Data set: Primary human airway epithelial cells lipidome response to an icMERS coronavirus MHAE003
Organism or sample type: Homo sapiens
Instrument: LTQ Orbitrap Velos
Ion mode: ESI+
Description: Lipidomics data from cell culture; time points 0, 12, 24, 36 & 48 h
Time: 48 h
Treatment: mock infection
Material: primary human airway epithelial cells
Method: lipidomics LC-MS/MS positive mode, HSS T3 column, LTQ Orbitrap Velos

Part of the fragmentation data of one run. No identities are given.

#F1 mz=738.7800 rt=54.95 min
strong (>30%): 597.755 679.739 695.693
medium (5-30%): 368.705 615.863 720.864
weak (<5%): 482.591 555.753 575.843 599.083 648.982 651.710 680.685 682.896 693.748 696.645 707.087 708.830 721.892

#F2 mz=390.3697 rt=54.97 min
strong (>30%): 306.319 372.371 373.346
medium (5-30%): 207.256 247.277 307.233 359.701 362.432 374.244
weak (<5%): 178.214 223.271 233.187 266.745 271.287 274.273

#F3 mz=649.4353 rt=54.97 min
strong (>30%): 191.180 593.544
medium (5-30%): 364.371 365.376 630.774 631.743
weak (<5%): 135.072 149.114 191.963 459.494 527.609 537.470 589.803 591.759 592.623 594.429 612.926 613.948 617.816 618.816 632.873

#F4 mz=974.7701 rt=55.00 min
strong (>30%): 439.203 495.265 551.328
medium (5-30%): 368.388 607.390
weak (<5%): 184.072 309.280 383.141 444.318

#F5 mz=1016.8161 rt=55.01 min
strong (>30%): 281.247 309.278
medium (5-30%): 94.999 121.110 155.976 198.832 242.971 250.274 283.262 394.042 626.328 627.037 717.690 786.120 818.854 1007.744
weak (<5%): 221.962 281.705

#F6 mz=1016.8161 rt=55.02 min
strong (>30%): 281.280 309.335
medium (5-30%): 430.398 601.817 750.738 904.970 919.023 931.052 941.030 982.013 985.087 999.018 1000.130
weak (<5%): 350.435 406.366 413.451 414.373 417.198 431.182 456.478 463.516 606.772 614.825 756.980 776.178 830.960 904.084 915.289

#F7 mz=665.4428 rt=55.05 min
strong (>30%): 608.640 609.706 646.799 647.864
medium (5-30%): 552.688 553.577 555.761 581.718 605.751 607.786 620.674 630.027 630.883 648.760
weak (<5%): 184.205 525.573 535.875 543.741 544.662 574.547 576.815 581.049 591.736 604.787 607.085 619.764 628.709 633.779

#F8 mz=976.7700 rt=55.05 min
strong (>30%): 281.247 309.279
medium (5-30%): 495.266 496.268 497.272
weak (<5%): 95.085 97.101 135.115 213.756 305.300 325.272 335.294 368.382 439.201 440.207 441.209 551.332 552.330 553.337 775.820 899.598

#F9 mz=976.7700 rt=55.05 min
strong (>30%): 607.565 608.588 609.575
medium (5-30%): 281.325 309.353 551.488 552.495 553.481
weak (<5%): 495.419 496.464 497.535 610.523

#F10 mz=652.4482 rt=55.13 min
strong (>30%): 495.265 551.328
medium (5-30%): 439.203 607.391
weak (<5%): 383.140

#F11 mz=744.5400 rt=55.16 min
strong (>30%): 603.731
medium (5-30%): 184.178 601.715 602.776 604.385
weak (<5%): 185.198 186.183 533.739 726.942

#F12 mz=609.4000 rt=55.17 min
strong (>30%): 496.269 497.271 553.332
medium (5-30%): 96.090 149.114 239.236 267.269 281.246 295.299 296.332 309.278 310.278 337.311 352.391 440.207 441.209 552.335 590.609

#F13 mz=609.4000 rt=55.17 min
strong (>30%): 552.618 553.542
medium (5-30%): 496.491 497.476 554.317
weak (<5%): 267.252 495.555 551.670 590.833 591.794

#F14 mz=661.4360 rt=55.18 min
strong (>30%): 203.196 605.560
medium (5-30%): 203.809 549.548 643.764
weak (<5%): 364.412 606.483 642.780

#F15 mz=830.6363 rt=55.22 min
strong (>30%): 184.059 645.771 771.767 812.856
medium (5-30%): 224.251 246.215 247.245 537.778 575.777 605.780 631.697 643.922 645.003 647.776 661.517 718.861 731.807 732.839 743.937 770.864 772.853 811.790 813.891
weak (<5%): 248.138 269.302 547.495 630.778 689.795

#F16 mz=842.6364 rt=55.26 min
strong (>30%): 657.786
medium (5-30%): 184.092 655.779 656.880 658.488 784.927 824.952
weak (<5%): 587.808 652.788 730.123 730.856 797.574

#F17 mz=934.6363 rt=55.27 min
strong (>30%): 577.742 876.973 903.040 916.965
medium (5-30%): 348.292 358.256 390.462 446.357 487.587 543.970 578.793 585.990 587.879 603.624 608.806 629.947 657.795 716.799 748.833 750.048 823.160 871.013 875.927 886.063 890.109 899.866 916.023 918.018

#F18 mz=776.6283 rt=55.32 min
strong (>30%): 184.073
medium (5-30%): 185.077 186.077 187.081
weak (<5%): 95.085 97.101 109.101 111.117 121.102 123.116 125.000 131.070 237.220 265.252 605.521

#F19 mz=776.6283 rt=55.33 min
strong (>30%): 591.726 635.787
medium (5-30%): 184.124
weak (<5%): 185.124 186.161 413.467 577.774 592.642 634.878 636.741 661.606 718.899 733.737 758.046 758.864 759.901

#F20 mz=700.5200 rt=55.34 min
strong (>30%): 364.406 365.415 366.416 682.741
medium (5-30%): 335.385 336.403 337.372 390.420 391.432 392.417 681.707
weak (<5%): 338.204 559.800 587.811 683.790

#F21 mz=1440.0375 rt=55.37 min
strong (>30%): 601.732 742.776
medium (5-30%): 698.675 718.777 719.873 720.849 721.851 965.195
weak (<5%): 557.816 680.737 699.384 732.895 734.970 741.864 743.719 784.816 785.780 786.872 904.094 966.218 1117.821 1380.468

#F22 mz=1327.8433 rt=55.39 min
strong (>30%): 772.846 1037.006
medium (5-30%): 718.941 719.823 784.937 786.668 787.902 1284.372 1310.257
weak (<5%): 368.431 608.983 612.919 620.882 638.861 716.870 746.878 747.770 757.495 758.792 801.815 997.266 1037.742 1043.360 1079.362 1125.128 1237.382 1286.043 1291.492

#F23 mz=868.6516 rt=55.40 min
strong (>30%): 184.176 683.823 810.907 851.037
medium (5-30%): 307.215 308.275 320.278 561.794 575.878 588.813 589.938 601.687 602.697 605.872 674.809 681.798 682.859 755.937 757.007 787.952 792.871 809.289 810.000 819.847 833.021 836.827 850.342 851.931

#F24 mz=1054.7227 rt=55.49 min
strong (>30%): 568.744 892.937
medium (5-30%): 550.756 730.807
weak (<5%): 569.763 652.274 729.322 892.093 896.997 1022.938 1037.003

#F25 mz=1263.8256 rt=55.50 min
strong (>30%): 662.581 707.619 810.875 973.120 1108.305 1151.251 1246.271
medium (5-30%): 402.246 541.599 548.534 564.647 612.004 629.968 630.740 647.918 677.533 703.376 718.847 758.972 865.978 880.988 888.209 970.858 971.951 1162.493 1179.312 1229.219 1254.143

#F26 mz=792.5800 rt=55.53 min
strong (>30%): 607.754
medium (5-30%): 605.771 606.790 612.892 651.730
weak (<5%): 184.113 608.614 614.909 630.873 734.752 774.801

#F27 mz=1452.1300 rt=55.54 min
strong (>30%): 718.810 734.796
medium (5-30%): 716.810 717.928 719.736 732.849 735.804 748.807 917.874 1393.466
weak (<5%): 720.866 730.827 731.775 733.916 736.795 749.833 803.946 819.957 900.940 901.966 902.992

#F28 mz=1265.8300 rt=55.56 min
strong (>30%): 336.321 785.097 1166.103 1208.320 1238.338 1248.389
medium (5-30%): 375.194 480.550 481.516 509.659 659.841 679.568 709.716 715.107 773.007 790.521 811.699 831.952 956.088 975.200 986.061 1048.313 1097.187 1229.100 1234.227
weak (<5%): 271.237 614.959 1192.806

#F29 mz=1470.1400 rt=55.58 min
strong (>30%): 734.800 735.773
medium (5-30%): 736.761 748.833 749.811 918.883
weak (<5%): 750.798 820.881 917.881 919.798 1410.454 1411.491

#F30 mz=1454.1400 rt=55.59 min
strong (>30%): 718.822 719.801 734.793 735.794
medium (5-30%): 720.781 732.801 733.875 736.776 748.814 749.778 917.923 918.914 1394.525
weak (<5%): 718.005 750.909 804.996 820.971 901.991 902.936 919.856 1395.494

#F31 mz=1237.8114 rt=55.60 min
strong (>30%): 711.685 763.706 774.585 811.932 812.844 830.686 996.894 1052.871 1126.248 1202.066
medium (5-30%): 747.841 810.963 834.444 835.782 886.286 930.107 940.473 995.937 997.635 1054.872 1193.068 1220.519
weak (<5%): 408.361

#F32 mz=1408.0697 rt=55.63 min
strong (>30%): 734.758 810.959
medium (5-30%): 692.757 705.354 716.525 718.667 735.866 736.924 977.960 980.921 1230.795
weak (<5%): 563.569 586.767 598.833 696.676 702.689 957.330 1362.351 1376.513

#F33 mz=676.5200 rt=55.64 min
strong (>30%): 311.257 312.261 313.264
medium (5-30%): 184.073 267.288 364.259 365.265 366.264 383.405
weak (<5%): 95.086 104.014 105.861 118.944 121.100 162.992 184.125 190.868 266.284 318.964 396.680 396.703 474.736 490.389 615.433 674.905

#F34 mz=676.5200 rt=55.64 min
strong (>30%): 364.431 365.420 366.387 658.771
medium (5-30%): 311.382 657.760
weak (<5%): 336.405 337.407 338.378 367.103 392.481 535.751 619.602 620.737

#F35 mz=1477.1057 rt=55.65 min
strong (>30%): 734.804 744.804
medium (5-30%): 718.739 735.799 742.767 743.855 748.799 758.841 917.900 1419.441
weak (<5%): 719.858 720.900 732.860 734.035 736.767 745.827 749.799 756.889 757.840 759.823 760.882 772.832 819.902 830.032 918.951 926.817 927.917 1418.589

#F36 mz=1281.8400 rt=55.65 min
strong (>30%): 626.751 742.921 744.840 1089.117 1243.762
medium (5-30%): 471.429 522.785 539.794 562.639 564.775 657.403 697.274 706.890 716.935 718.999 719.654 735.893 905.853 917.144 918.148 975.201 1010.048 1170.302 1265.234

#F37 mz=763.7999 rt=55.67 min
strong (>30%): 184.073 382.404 383.409
medium (5-30%): 111.081 113.844 120.965 146.982 164.008 164.795 166.947 185.077 188.177 246.305 253.978 309.934 313.666 483.228 511.947 601.527 618.674 623.497 705.476 758.637
weak (<5%): 266.063 435.777

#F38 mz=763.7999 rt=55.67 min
strong (>30%): 623.769 705.734 721.788
medium (5-30%): 184.229 579.769 641.775 706.756 722.730 746.901
weak (<5%): 232.238 269.104 358.260 376.220 433.677 454.518 492.790 563.817 578.016 578.775 601.703 619.561 622.759 624.812 663.455 702.004 709.857 720.859 746.205

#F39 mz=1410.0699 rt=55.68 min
strong (>30%): 718.903 734.941 735.985 811.028 858.949 859.860
medium (5-30%): 550.926 555.619 556.757 692.899 736.951 742.787 770.939 774.891 785.050 785.901 811.860 813.060 827.089 1197.026 1376.743 1384.851
weak (<5%): 342.102 390.343 566.554 706.838 769.453 1401.696

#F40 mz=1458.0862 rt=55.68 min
strong (>30%): 716.932 734.837 735.811 740.777 742.966
medium (5-30%): 421.432 601.857 602.750 614.702 717.695 720.900 721.735 722.996 736.703 737.998 738.648 743.874 754.020 784.906 785.960 811.927 877.510 909.027 1204.240 1385.469 1388.394 1400.589 1441.341

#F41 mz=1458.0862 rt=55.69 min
strong (>30%): 734.759
medium (5-30%): 575.806 720.813 721.888 722.889 733.853 735.784 737.032 737.889 740.846 742.904 784.998 905.580
weak (<5%): 583.825 592.570 601.746 716.681 719.772 723.956 732.137 751.007 752.853 754.849 759.828 784.394 884.961 918.432 1426.412

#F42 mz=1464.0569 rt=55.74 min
strong (>30%): 605.763 674.724 718.863 719.824 730.829 734.942 744.956 745.942 1013.188
medium (5-30%): 452.284 606.471 673.835 704.627 706.910 720.868 732.928 733.908 743.964 746.811 758.922 759.949 790.736 903.106 913.896 915.971 945.101 1012.352 1405.439

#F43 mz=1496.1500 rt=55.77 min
strong (>30%): 734.826 735.815 760.847 761.820
medium (5-30%): 736.809 748.828 749.846 762.809 774.897 775.858 918.879 944.960 1436.438
weak (<5%): 737.821 750.833 776.879 820.904 846.938 917.886 919.987 943.907 945.980 1437.540

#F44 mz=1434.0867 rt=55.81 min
strong (>30%): 760.906
medium (5-30%): 636.882 716.745 719.031 758.878 761.983 1279.301
weak (<5%): 574.018 715.881 778.671 900.206 1397.657 1425.669

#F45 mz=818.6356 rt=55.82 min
strong (>30%): 633.798
medium (5-30%): 184.189 631.832 632.828 760.906 800.878
weak (<5%): 635.190 636.122 720.862 758.920 759.723

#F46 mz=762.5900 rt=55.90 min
strong (>30%): 184.163 185.139
medium (5-30%): 186.202 577.891
weak (<5%): 498.863 556.874 609.562

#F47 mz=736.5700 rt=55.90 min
strong (>30%): 184.073
medium (5-30%): 185.077 186.077
weak (<5%): 125.000

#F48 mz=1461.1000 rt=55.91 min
strong (>30%): 884.832
medium (5-30%): 718.807 719.909 760.787 761.783
weak (<5%): 308.228 675.177 702.289 716.820 724.643 732.750 742.784 743.828 745.055 757.035 762.733 804.965 886.443 926.403 927.005 1052.143 1402.675 1442.524

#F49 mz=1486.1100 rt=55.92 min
strong (>30%): 602.948 603.786 718.817 742.750 743.723 744.775 760.994 761.898 762.872 768.869
medium (5-30%): 468.331 621.920 725.926 731.765 759.081 766.987 782.965 812.866 884.551 885.187 908.838 927.982 930.964 1393.992 1425.547 1427.548 1435.776 1436.963

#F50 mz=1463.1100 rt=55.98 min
strong (>30%): 184.073 308.066
medium (5-30%): 104.107 125.000 309.067 409.722 707.733 880.797 997.131 1261.054 1298.126 1299.072
weak (<5%): 98.135 144.060 145.126 244.024 448.266 472.492 629.785 792.106 1268.663

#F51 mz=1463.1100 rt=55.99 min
strong (>30%): 884.858 885.847 886.862
medium (5-30%): 308.163 702.808 704.065 718.878 719.818 744.819 745.841 758.904 760.917 761.879 943.885
weak (<5%): 309.290 310.075 504.879 674.549 693.113 733.825 762.882 764.014 910.808 1073.176 1338.757
